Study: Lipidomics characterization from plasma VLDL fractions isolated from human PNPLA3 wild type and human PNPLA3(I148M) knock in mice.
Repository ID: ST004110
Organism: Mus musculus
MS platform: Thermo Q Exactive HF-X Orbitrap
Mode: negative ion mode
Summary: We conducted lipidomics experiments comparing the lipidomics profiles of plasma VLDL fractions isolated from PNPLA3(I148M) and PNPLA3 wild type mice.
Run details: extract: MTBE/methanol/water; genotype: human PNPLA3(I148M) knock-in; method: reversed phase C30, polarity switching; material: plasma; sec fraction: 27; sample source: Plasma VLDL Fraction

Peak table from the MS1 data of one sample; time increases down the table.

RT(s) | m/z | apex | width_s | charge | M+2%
109 | 348.858 | 1.1e5 | 16 | - | -
109 | 236.930 | 1.0e5 | 35 | - | -
112 | 222.898 | 9.1e4 | 46 | - | -
112 | 212.965 | 7.4e4 | 31 | - | -
113 | 249.003 | 2.2e5 | 13 | - | -
115 | 378.933 | 1.2e5 | 94 | - | -
116 | 309.174 | 7.5e4 | 9 | - | -
118 | 248.945 | 2.2e5 | 9 | - | -
119 | 331.973 | 7.0e4 | 55 | - | -
121 | 249.006 | 1.9e5 | 11 | - | -
121 | 248.949 | 1.6e5 | 38 | - | -
125 | 285.909 | 7.1e4 | 29 | - | -
125 | 248.906 | 2.0e5 | 11 | - | -
125 | 562.316 | 1.0e5 | 10 | - | -
127 | 512.300 | 7.2e4 | 9 | - | -
128 | 421.227 | 9.4e4 | 9 | - | -
132 | 314.909 | 3.1e5 | 222 | - | -
133 | 249.002 | 1.8e5 | 13 | - | -
135 | 244.055 | 7.0e4 | 30 | - | -
137 | 319.228 | 8.9e4 | 9 | - | -
138 | 249.008 | 2.0e5 | 11 | - | -
141 | 602.854 | 7.0e4 | 34 | - | -
142 | 248.831 | 6.9e4 | 43 | - | -
143 | 238.008 | 1.3e5 | 222 | - | -
143 | 610.843 | 9.8e4 | 28 | - | -
144 | 349.873 | 7.1e4 | 70 | - | -
145 | 224.884 | 8.6e4 | 30 | - | -
146 | 236.929 | 8.0e4 | 8 | - | -
146 | 528.310 | 7.2e4 | 14 | - | -
147 | 353.213 | 2.2e5 | 9 | 1 | -
147 | 552.274 | 8.8e4 | 10 | - | -
147 | 224.889 | 7.0e4 | 9 | - | -
148 | 249.041 | 3.3e5 | 8 | - | -
149 | 265.071 | 1.2e5 | 28 | - | -
149 | 632.319 | 1.2e5 | 10 | - | -
150 | 249.006 | 1.9e5 | 9 | - | -
150 | 316.096 | 7.2e4 | 34 | - | -
151 | 504.310 | 2.5e5 | 11 | 1 | -
152 | 624.859 | 9.5e4 | 9 | - | -
152 | 485.140 | 7.7e4 | 9 | - | -
154 | 526.316 | 2.0e5 | 9 | 1 | -
159 | 248.941 | 2.2e5 | 34 | - | -
162 | 249.004 | 2.0e5 | 9 | - | -
163 | 337.906 | 2.6e5 | 288 | - | -
165 | 552.331 | 1.4e5 | 11 | - | -
166 | 248.949 | 1.8e5 | 10 | - | -
168 | 248.943 | 1.9e5 | 5 | - | -
171 | 224.887 | 9.7e4 | 24 | - | -
175 | 542.337 | 2.9e5 | 8 | 1 | -
176 | 280.940 | 2.3e5 | 121 | - | -
176 | 249.006 | 2.1e5 | 8 | - | -
176 | 256.955 | 1.5e5 | 68 | - | -
177 | 248.949 | 1.7e5 | 4 | - | -
178 | 248.939 | 1.8e5 | 4 | - | -
178 | 346.997 | 7.0e4 | 59 | - | -
179 | 249.002 | 2.0e5 | 13 | - | -
180 | 339.200 | 2.5e5 | 18 | 1 | -
180 | 285.909 | 7.1e4 | 69 | - | -
182 | 249.008 | 1.5e5 | 7 | - | -
184 | 452.279 | 9.1e4 | 10 | - | -
184 | 446.906 | 7.5e4 | 33 | - | -
185 | 251.092 | 8.4e4 | 44 | - | -
186 | 244.055 | 1.1e5 | 29 | - | -
186 | 590.898 | 1.0e5 | 28 | - | -
187 | 312.043 | 1.8e5 | 31 | - | -
187 | 265.071 | 1.8e5 | 30 | - | -
187 | 552.943 | 1.8e5 | 13 | - | -
187 | 357.905 | 9.2e4 | 45 | - | -
188 | 536.930 | 2.3e5 | 19 | - | -
188 | 616.871 | 1.3e5 | 13 | - | -
188 | 670.290 | 1.2e5 | 12 | - | -
188 | 372.114 | 1.1e5 | 12 | - | -
188 | 624.859 | 1.4e5 | 26 | - | -
188 | 224.887 | 9.4e4 | 8 | - | -
188 | 230.956 | 9.3e4 | 30 | - | -
189 | 618.868 | 2.7e5 | 32 | - | -
189 | 275.100 | 1.4e5 | 21 | - | -
189 | 638.813 | 8.7e4 | 31 | - | -
189 | 455.151 | 8.2e4 | 14 | - | -
189 | 554.939 | 7.8e4 | 33 | - | -
190 | 383.080 | 1.5e5 | 21 | - | -
190 | 540.569 | 1.3e5 | 10 | - | -
190 | 343.124 | 1.0e5 | 17 | - | -
190 | 247.105 | 9.3e4 | 17 | - | -
191 | 584.907 | 3.5e5 | 26 | 1 | -
191 | 604.852 | 2.7e5 | 29 | - | -
191 | 371.119 | 2.7e5 | 14 | - | -
191 | 568.893 | 1.6e5 | 26 | - | -
191 | 550.945 | 1.4e5 | 32 | - | -
191 | 530.303 | 1.2e5 | 11 | - | -
191 | 642.807 | 1.1e5 | 26 | - | -
191 | 443.151 | 8.7e4 | 23 | - | -
191 | 355.088 | 8.5e4 | 17 | - | -
191 | 654.312 | 7.8e4 | 8 | - | -
191 | 242.177 | 6.9e4 | 43 | - | -
192 | 608.846 | 2.6e5 | 30 | 1 | -
192 | 676.307 | 2.0e5 | 11 | 1 | -
192 | 538.927 | 1.9e5 | 22 | - | -
192 | 654.826 | 1.7e5 | 34 | - | -
192 | 540.094 | 1.6e5 | 10 | - | -
192 | 540.557 | 1.5e5 | 10 | - | -
192 | 261.121 | 1.4e5 | 17 | - | -
192 | 540.924 | 1.3e5 | 11 | - | -
192 | 623.343 | 1.3e5 | 10 | - | -
192 | 652.829 | 1.2e5 | 24 | - | -
192 | 208.072 | 1.1e5 | 58 | - | -
192 | 600.920 | 1.0e5 | 12 | - | -
192 | 244.114 | 8.8e4 | 18 | - | -
192 | 744.294 | 8.7e4 | 10 | - | -
192 | 621.868 | 7.4e4 | 35 | - | -
192 | 571.893 | 7.4e4 | 23 | - | -
193 | 622.862 | 2.8e5 | 35 | - | -
193 | 656.823 | 2.2e5 | 23 | - | -
193 | 634.880 | 8.9e4 | 21 | - | -
193 | 367.135 | 7.1e4 | 22 | - | -
194 | 576.882 | 1.2e5 | 27 | - | -
194 | 369.103 | 8.5e4 | 20 | - | -
194 | 636.877 | 8.1e4 | 29 | - | -
194 | 299.098 | 7.3e4 | 29 | - | -
194 | 640.810 | 1.4e5 | 29 | - | -
195 | 236.930 | 1.1e5 | 21 | - | -
195 | 371.876 | 8.2e4 | 60 | - | -
196 | 632.883 | 7.1e4 | 27 | - | -
197 | 229.008 | 7.5e4 | 89 | - | -
198 | 369.878 | 1.4e5 | 77 | - | -
198 | 272.051 | 1.1e5 | 23 | - | -
200 | 248.830 | 9.1e4 | 15 | - | -
200 | 658.820 | 8.8e4 | 41 | - | -
202 | 513.369 | 1.9e5 | 10 | - | -
202 | 249.964 | 9.2e4 | 49 | - | -
203 | 506.326 | 2.5e5 | 11 | 1 | -
204 | 641.378 | 1.5e5 | 9 | 1 | -
204 | 347.876 | 9.4e4 | 21 | - | -
205 | 634.335 | 1.4e5 | 12 | 1 | -
206 | 249.117 | 7.7e4 | 19 | - | -
207 | 249.006 | 2.2e5 | 18 | - | -
210 | 484.333 | 1.5e5 | 9 | - | -
214 | 248.827 | 7.4e4 | 12 | - | -
214 | 249.014 | 7.2e4 | 5 | - | -
215 | 249.964 | 6.9e4 | 6 | - | -
217 | 249.007 | 2.0e5 | 4 | - | -
217 | 522.911 | 7.0e4 | 15 | - | -
218 | 352.854 | 1.6e5 | 6 | - | -
218 | 348.858 | 1.0e5 | 19 | - | -
219 | 350.271 | 1.7e5 | 8 | - | -
220 | 339.904 | 1.4e5 | 183 | - | -
221 | 249.002 | 2.0e5 | 14 | - | -
221 | 248.949 | 2.0e5 | 36 | - | -
221 | 592.363 | 1.5e5 | 10 | 1 | -
224 | 224.882 | 1.0e5 | 72 | - | -
224 | 339.233 | 9.7e4 | 10 | - | -
225 | 249.010 | 1.1e5 | 11 | - | -
225 | 248.830 | 9.0e4 | 26 | - | -
227 | 248.941 | 2.4e5 | 13 | - | -
228 | 524.337 | 7.0e4 | 14 | - | -
228 | 514.894 | 6.9e4 | 45 | - | -
230 | 526.352 | 3.0e5 | 12 | 1 | -
236 | 248.905 | 3.4e5 | 6 | - | -
236 | 331.973 | 7.3e4 | 66 | - | -
238 | 248.949 | 1.9e5 | 43 | - | -
238 | 436.284 | 9.8e4 | 7 | - | -
238 | 248.730 | 7.3e4 | 61 | - | -
239 | 248.939 | 1.9e5 | 10 | - | -
239 | 492.856 | 8.0e4 | 51 | - | -
242 | 249.118 | 7.5e4 | 48 | - | -
243 | 552.368 | 2.5e5 | 13 | 1 | -
243 | 249.007 | 2.0e5 | 4 | - | -
243 | 248.945 | 2.0e5 | 7 | - | -
243 | 508.894 | 7.7e4 | 13 | - | -
246 | 248.954 | 3.3e5 | 5 | - | -
247 | 249.002 | 2.5e5 | 23 | - | -
250 | 250.981 | 1.3e5 | 4 | - | -
251 | 212.882 | 2.9e5 | 4 | - | -
251 | 285.909 | 1.6e5 | 4 | - | -
251 | 362.876 | 1.3e5 | 4 | - | -
251 | 424.888 | 1.1e5 | 23 | - | -
251 | 227.907 | 9.3e4 | 4 | - | -
252 | 249.010 | 1.2e5 | 4 | - | -
252 | 378.933 | 1.1e5 | 31 | - | -
261 | 338.271 | 1.8e5 | 7 | - | -
262 | 236.930 | 1.1e5 | 7 | - | -
263 | 327.233 | 2.8e5 | 10 | 1 | -
263 | 486.952 | 7.5e4 | 78 | - | -
264 | 224.883 | 1.0e5 | 8 | - | -
264 | 250.160 | 6.9e4 | 38 | - | -
266 | 446.906 | 9.2e4 | 45 | - | -
270 | 508.342 | 7.4e4 | 11 | - | -
273 | 248.945 | 2.4e5 | 14 | - | -
274 | 331.973 | 8.1e4 | 15 | - | -
275 | 248.827 | 9.0e4 | 54 | - | -
275 | 326.270 | 8.3e4 | 9 | - | -
276 | 514.894 | 7.6e4 | 34 | - | -
277 | 249.006 | 2.3e5 | 9 | - | -
277 | 248.937 | 1.2e5 | 14 | - | -
280 | 249.964 | 7.8e4 | 6 | - | -
280 | 694.432 | 7.7e4 | 13 | - | -
281 | 227.028 | 9.2e4 | 51 | - | -
283 | 249.002 | 2.1e5 | 10 | - | -
283 | 393.943 | 7.5e4 | 6 | - | -
286 | 303.234 | 2.3e5 | 9 | - | -
